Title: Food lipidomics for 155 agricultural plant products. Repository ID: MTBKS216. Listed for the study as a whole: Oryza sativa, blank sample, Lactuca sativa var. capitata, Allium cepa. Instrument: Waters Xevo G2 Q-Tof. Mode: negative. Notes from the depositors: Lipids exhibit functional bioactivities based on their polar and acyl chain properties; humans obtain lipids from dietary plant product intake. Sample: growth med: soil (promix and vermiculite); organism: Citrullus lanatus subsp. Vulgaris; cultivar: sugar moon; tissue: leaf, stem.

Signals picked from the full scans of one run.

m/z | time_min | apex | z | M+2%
925.6062 | 6.02 | 2.8e2 | - | -
894.6145 | 6.03 | 2.6e2 | - | -
495.4709 | 6.03 | 2.2e2 | - | -
927.5594 | 6.04 | 4.8e2 | - | -
926.5679 | 6.04 | 3.8e2 | - | -
895.6173 | 6.04 | 2.4e2 | - | -
924.6111 | 6.05 | 7.1e2 | - | -
514.5005 | 6.05 | 5.8e2 | 1 | -
130.0407 | 6.05 | 2.6e2 | - | -
187.9425 | 6.05 | 2.4e2 | - | -
1081.7633 | 6.07 | 6.6e2 | 1 | -
911.6180 | 6.07 | 3.9e2 | - | -
840.6421 | 6.07 | 2.2e2 | - | -
121.0382 | 6.07 | 2.0e2 | - | -
571.4730 | 6.08 | 6.0e2 | - | -
1055.7595 | 6.08 | 3.3e2 | - | -
747.6111 | 6.09 | 4.1e2 | - | -
162.8347 | 6.09 | 1.9e2 | - | -
925.6186 | 6.09 | 2.6e2 | - | -
322.7282 | 6.09 | 2.1e2 | - | -
691.4323 | 6.10 | 2.6e2 | 1 | -
829.6279 | 6.11 | 3.5e2 | - | -
1031.7320 | 6.11 | 2.6e2 | - | -
694.4546 | 6.11 | 2.6e2 | - | -
751.6672 | 6.12 | 3.6e2 | - | -
705.6166 | 6.12 | 3.1e2 | - | -
666.6405 | 6.13 | 3.9e2 | - | -
1440.9074 | 6.14 | 2.3e2 | - | -
873.6606 | 6.14 | 2.2e2 | - | -
199.8079 | 6.15 | 3.4e2 | - | -
1053.7696 | 6.15 | 2.7e2 | - | -
883.6644 | 6.16 | 6.6e2 | - | -
221.8414 | 6.16 | 1.9e2 | - | -
671.4723 | 6.16 | 4.4e2 | - | -
742.6542 | 6.16 | 3.5e2 | - | -
1066.7575 | 6.17 | 4.9e2 | - | -
766.6179 | 6.17 | 3.2e2 | - | -
106.0412 | 6.17 | 3.2e2 | - | -
1441.9177 | 6.17 | 2.8e2 | - | -
759.6398 | 6.17 | 2.2e2 | - | -
